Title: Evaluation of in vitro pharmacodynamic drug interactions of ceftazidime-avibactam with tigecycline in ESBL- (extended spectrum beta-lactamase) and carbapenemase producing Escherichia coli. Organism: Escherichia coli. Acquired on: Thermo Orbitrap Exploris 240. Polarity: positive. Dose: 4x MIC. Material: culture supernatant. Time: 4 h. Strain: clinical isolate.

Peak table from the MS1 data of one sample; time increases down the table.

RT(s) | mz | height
382 | 582.324 | 3.1e6
382 | 441.234 | 2.8e6
382 | 74.060 | 1.5e6
382 | 172.097 | 1.4e6
382 | 200.103 | 1.4e6
382 | 215.144 | 1.1e6
382 | 472.276 | 9.8e5
382 | 191.118 | 9.2e5
382 | 217.143 | 8.9e5
382 | 225.123 | 5.3e5
383 | 382.195 | 5.6e6
383 | 398.169 | 4.8e6
383 | 491.250 | 3.8e6
383 | 719.418 | 3.2e6
383 | 574.344 | 2.9e6
383 | 130.050 | 2.0e6
383 | 638.339 | 1.0e6
383 | 157.097 | 9.8e5
383 | 444.245 | 8.9e5
383 | 197.128 | 6.9e5
383 | 741.400 | 1.1e6
383 | 361.210 | 5.8e5
384 | 243.134 | 2.7e6
384 | 380.193 | 2.4e6
384 | 288.192 | 1.1e6
384 | 212.038 | 1.0e6
384 | 592.355 | 8.8e5
384 | 97.076 | 7.8e5
384 | 316.223 | 6.1e5
385 | 187.144 | 4.7e6
385 | 281.149 | 3.6e6
385 | 74.059 | 6.7e5
386 | 74.060 | 2.4e6
386 | 234.147 | 1.8e6
386 | 126.077 | 1.7e6
386 | 271.105 | 1.3e6
386 | 366.202 | 9.7e5
386 | 397.255 | 7.2e5
387 | 255.131 | 3.6e6
387 | 488.253 | 7.0e5
387 | 233.159 | 6.5e5
388 | 392.185 | 5.5e6
388 | 119.089 | 3.5e6
389 | 346.197 | 1.0e6
389 | 90.055 | 9.2e5
389 | 414.167 | 6.3e5
390 | 530.318 | 7.9e5
391 | 195.088 | 1.9e6
391 | 456.245 | 1.7e6
391 | 344.201 | 1.0e6
391 | 478.206 | 6.6e5
391 | 461.260 | 5.7e5
392 | 521.271 | 1.9e6
392 | 313.122 | 8.3e5
392 | 419.250 | 7.9e5
392 | 387.260 | 6.3e5
392 | 74.024 | 5.6e5
392 | 563.339 | 5.3e5
393 | 148.097 | 1.7e6
393 | 416.179 | 1.0e6
393 | 462.232 | 9.2e5
393 | 556.334 | 6.4e5
394 | 376.186 | 2.6e6
394 | 369.153 | 9.8e5
394 | 214.155 | 9.2e5
394 | 199.108 | 9.0e5
394 | 432.153 | 7.3e5
394 | 598.319 | 6.4e5
394 | 545.328 | 5.8e5
395 | 331.197 | 4.1e6
395 | 118.083 | 1.9e6
395 | 412.182 | 1.9e6
395 | 455.249 | 1.2e6
395 | 353.179 | 9.5e5
395 | 241.155 | 7.6e5
395 | 301.175 | 6.1e5
396 | 118.068 | 1.0e6
396 | 175.108 | 5.7e5
396 | 470.261 | 5.3e5
396 | 529.297 | 3.2e6
396 | 448.276 | 2.0e6
396 | 76.094 | 1.9e6
396 | 245.161 | 1.6e6
396 | 529.261 | 1.2e6
396 | 118.103 | 8.3e5
396 | 434.164 | 5.4e5
397 | 403.255 | 1.2e6
397 | 83.049 | 1.1e6
397 | 435.281 | 1.0e6
397 | 554.337 | 7.5e5
397 | 646.376 | 6.9e5
397 | 460.276 | 6.3e5
397 | 405.156 | 5.6e5
398 | 318.202 | 4.3e6
398 | 421.265 | 2.3e6
398 | 119.083 | 1.9e6
398 | 518.318 | 1.7e6
398 | 173.128 | 8.7e5
398 | 82.065 | 6.1e5
398 | 607.365 | 5.7e5
398 | 377.239 | 5.6e5
398 | 477.292 | 5.5e5
399 | 326.168 | 3.3e6
399 | 342.142 | 3.0e6
399 | 308.158 | 9.4e5
399 | 324.132 | 8.1e5
399 | 73.078 | 7.5e5
399 | 653.361 | 5.4e5
399 | 619.365 | 5.3e5
400 | 316.186 | 6.4e6
400 | 300.203 | 3.7e6
400 | 661.376 | 1.3e6
400 | 338.168 | 1.2e6
400 | 380.179 | 1.0e6
400 | 313.133 | 9.9e5
400 | 354.142 | 9.7e5
400 | 245.149 | 8.6e5
400 | 174.112 | 8.3e5
400 | 643.365 | 6.7e5
400 | 445.265 | 5.8e5
400 | 401.203 | 5.8e5
400 | 396.153 | 5.8e5
400 | 673.376 | 5.3e5
401 | 553.334 | 2.2e6
401 | 383.240 | 1.3e6
401 | 156.077 | 1.2e6
401 | 475.222 | 1.0e6
401 | 600.334 | 8.6e5
401 | 245.124 | 7.5e5
401 | 523.275 | 5.7e5
401 | 80.049 | 5.4e5
402 | 123.103 | 4.5e6
402 | 429.270 | 1.2e6
402 | 683.371 | 7.9e5
402 | 319.205 | 7.8e5
403 | 76.094 | 2.5e6
403 | 118.089 | 2.2e6
403 | 178.086 | 1.2e6
403 | 118.090 | 9.7e5
404 | 344.145 | 4.1e6
404 | 366.127 | 1.2e6
404 | 72.082 | 1.1e6
405 | 198.124 | 4.6e6
405 | 459.208 | 3.0e6
405 | 305.113 | 1.5e6
405 | 312.166 | 9.5e5
405 | 361.154 | 5.9e5
406 | 484.287 | 3.1e6
406 | 116.087 | 2.6e6
406 | 116.053 | 1.7e6
406 | 317.190 | 1.2e6
406 | 499.278 | 8.0e5
406 | 483.169 | 6.2e5
407 | 181.097 | 1.1e6
407 | 431.250 | 6.8e5
408 | 116.053 | 4.0e6
408 | 116.086 | 1.8e6
408 | 292.165 | 5.0e6
408 | 260.160 | 3.7e6
408 | 375.224 | 1.5e6
408 | 282.142 | 1.3e6
408 | 116.063 | 1.2e6
408 | 171.113 | 8.7e5
408 | 70.057 | 6.7e5
409 | 228.145 | 4.6e6
409 | 116.088 | 4.3e6
409 | 519.253 | 3.1e6
409 | 200.114 | 2.8e6
409 | 535.227 | 1.5e6
409 | 514.172 | 1.3e6
409 | 376.190 | 1.1e6
409 | 399.108 | 1.1e6
409 | 131.081 | 6.2e5
409 | 568.308 | 5.7e5
410 | 274.176 | 5.1e6
410 | 461.260 | 4.7e6
410 | 330.202 | 2.8e6
410 | 199.144 | 1.1e6
410 | 555.313 | 8.8e5
410 | 483.242 | 7.4e5
410 | 651.370 | 5.7e5
411 | 228.417 | 1.1e6
411 | 296.158 | 9.6e5
411 | 570.324 | 8.1e5
411 | 211.105 | 7.8e5
411 | 633.381 | 7.4e5
412 | 286.212 | 4.1e6
412 | 275.207 | 1.6e6
412 | 381.153 | 1.1e6
412 | 412.190 | 8.6e5
412 | 303.131 | 8.0e5
412 | 417.234 | 7.1e5
412 | 68.049 | 7.1e5
413 | 398.169 | 4.0e6
413 | 116.053 | 3.6e6
413 | 365.179 | 2.7e6
413 | 572.328 | 2.7e6
413 | 319.148 | 1.2e6
413 | 182.081 | 9.7e5
413 | 361.209 | 9.7e5
413 | 645.417 | 7.9e5
413 | 574.345 | 5.4e5
414 | 424.208 | 6.4e6
414 | 640.354 | 6.0e6
414 | 117.067 | 5.3e6
414 | 741.400 | 5.0e6
414 | 702.402 | 3.9e6
414 | 213.160 | 3.8e6
414 | 185.165 | 1.8e6
414 | 74.078 | 1.3e6
414 | 677.350 | 1.1e6
414 | 86.095 | 9.4e5
414 | 71.062 | 9.4e5
414 | 148.060 | 9.2e5
414 | 724.384 | 8.9e5
414 | 247.129 | 8.2e5
414 | 757.373 | 7.6e5
414 | 561.291 | 6.8e5
414 | 348.158 | 5.4e5
414 | 598.318 | 5.3e5
415 | 475.276 | 2.4e6
415 | 783.412 | 1.0e6
415 | 746.428 | 7.4e5
415 | 68.049 | 6.8e5
416 | 717.402 | 5.8e6
416 | 318.145 | 5.0e6
416 | 458.192 | 2.7e6
416 | 143.118 | 2.4e6
416 | 517.298 | 1.0e6
417 | 700.387 | 1.8e6
417 | 739.384 | 1.5e6
417 | 400.255 | 6.6e5
418 | 380.179 | 5.5e6
418 | 715.386 | 4.9e6
418 | 396.153 | 2.0e6
418 | 195.087 | 1.9e6
418 | 744.413 | 1.4e6
418 | 271.129 | 1.0e6
418 | 515.282 | 9.4e5
418 | 359.194 | 7.1e5
418 | 412.219 | 6.3e5
418 | 629.350 | 5.4e5
419 | 346.197 | 2.5e6
419 | 570.313 | 1.9e6
419 | 425.179 | 6.1e5
420 | 116.087 | 2.4e6
420 | 507.244 | 1.4e6
420 | 240.134 | 1.3e6
420 | 503.271 | 9.6e5
420 | 116.054 | 2.0e6
420 | 275.124 | 1.9e6
420 | 366.177 | 1.7e6
420 | 442.197 | 1.2e6
420 | 451.219 | 1.2e6
420 | 513.237 | 7.6e5
421 | 187.108 | 2.9e6
422 | 177.102 | 7.4e5
423 | 120.081 | 2.8e6
423 | 495.245 | 2.2e6
423 | 409.206 | 2.0e6
423 | 400.219 | 1.6e6
423 | 146.060 | 6.3e5
423 | 394.197 | 5.4e5
424 | 281.161 | 2.8e6
424 | 491.253 | 1.1e6
424 | 431.250 | 5.5e5
425 | 378.169 | 2.9e6
425 | 267.134 | 1.3e6
425 | 246.145 | 1.3e6
425 | 509.260 | 1.1e6
425 | 317.182 | 6.3e5
425 | 229.143 | 5.6e5
426 | 382.197 | 2.6e6
426 | 599.339 | 1.3e6
426 | 374.192 | 6.7e5
426 | 446.189 | 5.7e5
426 | 212.139 | 5.7e5
426 | 429.234 | 5.4e5
428 | 217.118 | 1.8e6
428 | 302.182 | 1.0e6
428 | 477.237 | 1.0e6
428 | 566.293 | 9.4e5
428 | 417.180 | 8.7e5
428 | 470.261 | 8.4e5
428 | 459.256 | 6.6e5
428 | 310.176 | 5.9e5
429 | 221.095 | 4.6e6
429 | 334.197 | 6.1e5
429 | 230.113 | 5.4e5
430 | 272.197 | 6.0e6
430 | 399.235 | 4.4e6
430 | 496.287 | 1.8e6
430 | 489.255 | 1.1e6
431 | 513.281 | 3.6e6
431 | 230.092 | 9.6e5
431 | 356.145 | 6.8e5
432 | 358.161 | 1.4e6
432 | 321.168 | 1.1e6
432 | 463.216 | 1.1e6
432 | 313.121 | 1.0e6
433 | 173.128 | 3.0e6
433 | 523.239 | 1.1e6
433 | 171.113 | 7.4e5
433 | 665.350 | 6.5e5
434 | 557.260 | 6.4e6
434 | 70.064 | 3.5e6
434 | 280.131 | 2.3e6
434 | 301.115 | 1.0e6
434 | 71.068 | 8.7e5
434 | 69.784 | 7.9e5
434 | 622.307 | 6.9e5
435 | 220.131 | 9.6e5
435 | 568.297 | 9.6e5
435 | 607.308 | 7.6e5
435 | 60.044 | 6.3e5
435 | 132.065 | 5.6e5
436 | 219.127 | 1.1e6
437 | 329.182 | 5.0e6
437 | 447.245 | 3.7e6
437 | 571.417 | 2.8e6
437 | 692.360 | 2.3e6
437 | 527.282 | 1.2e6
437 | 251.114 | 1.2e6
437 | 302.171 | 8.7e5
437 | 351.164 | 5.6e5
437 | 228.416 | 5.6e5
438 | 260.160 | 1.3e6
438 | 285.101 | 1.1e6
438 | 475.240 | 8.4e5
438 | 360.155 | 7.1e5
438 | 276.134 | 6.9e5
438 | 282.142 | 6.4e5
438 | 541.297 | 5.5e5
439 | 173.128 | 6.0e6
439 | 452.190 | 3.3e6
439 | 626.350 | 2.9e6
439 | 404.227 | 2.2e6
439 | 357.213 | 1.7e6
439 | 795.471 | 1.3e6
439 | 594.360 | 9.7e5
439 | 305.113 | 7.8e5
439 | 420.200 | 5.8e5
440 | 272.197 | 4.2e6
440 | 613.366 | 2.6e6
440 | 304.169 | 1.2e6
440 | 468.281 | 1.1e6
440 | 69.070 | 1.1e6
440 | 498.138 | 7.5e5
440 | 478.287 | 5.3e5
441 | 385.219 | 9.6e5
442 | 173.092 | 1.2e6
442 | 410.203 | 1.2e6
442 | 331.209 | 1.2e6
442 | 373.208 | 7.9e5
442 | 175.090 | 7.6e5
442 | 174.112 | 7.6e5
442 | 274.176 | 7.2e5
442 | 303.202 | 6.6e5
442 | 152.054 | 5.9e5
442 | 291.155 | 5.4e5
443 | 283.126 | 2.1e6
443 | 526.323 | 2.0e6
443 | 120.065 | 1.3e6
443 | 330.060 | 1.2e6
443 | 353.182 | 7.2e5
443 | 225.123 | 6.4e5
443 | 347.171 | 5.7e5
444 | 242.150 | 1.0e6
444 | 500.355 | 8.1e5
444 | 506.333 | 7.7e5
444 | 404.179 | 7.6e5
445 | 471.255 | 2.8e6
445 | 401.287 | 2.5e6
445 | 493.238 | 1.3e6
445 | 74.060 | 5.6e5
445 | 358.208 | 5.5e5
445 | 337.150 | 5.5e5
446 | 460.313 | 4.9e6
446 | 183.113 | 2.6e6
446 | 371.229 | 1.9e6
446 | 197.128 | 1.7e6
446 | 90.055 | 1.1e6
446 | 454.302 | 9.2e5
446 | 452.213 | 5.8e5
446 | 338.171 | 3.5e6
446 | 312.153 | 2.7e6
446 | 299.100 | 1.8e6
446 | 502.287 | 8.0e5
446 | 154.086 | 7.1e5
446 | 552.302 | 6.9e5
446 | 570.324 | 6.0e5
446 | 360.153 | 5.5e5
447 | 581.329 | 4.0e6
447 | 509.211 | 2.7e6
447 | 376.127 | 2.6e6
447 | 489.303 | 2.2e6
447 | 219.138 | 1.3e6
447 | 143.081 | 1.2e6
447 | 271.153 | 1.0e6
447 | 373.281 | 8.0e5
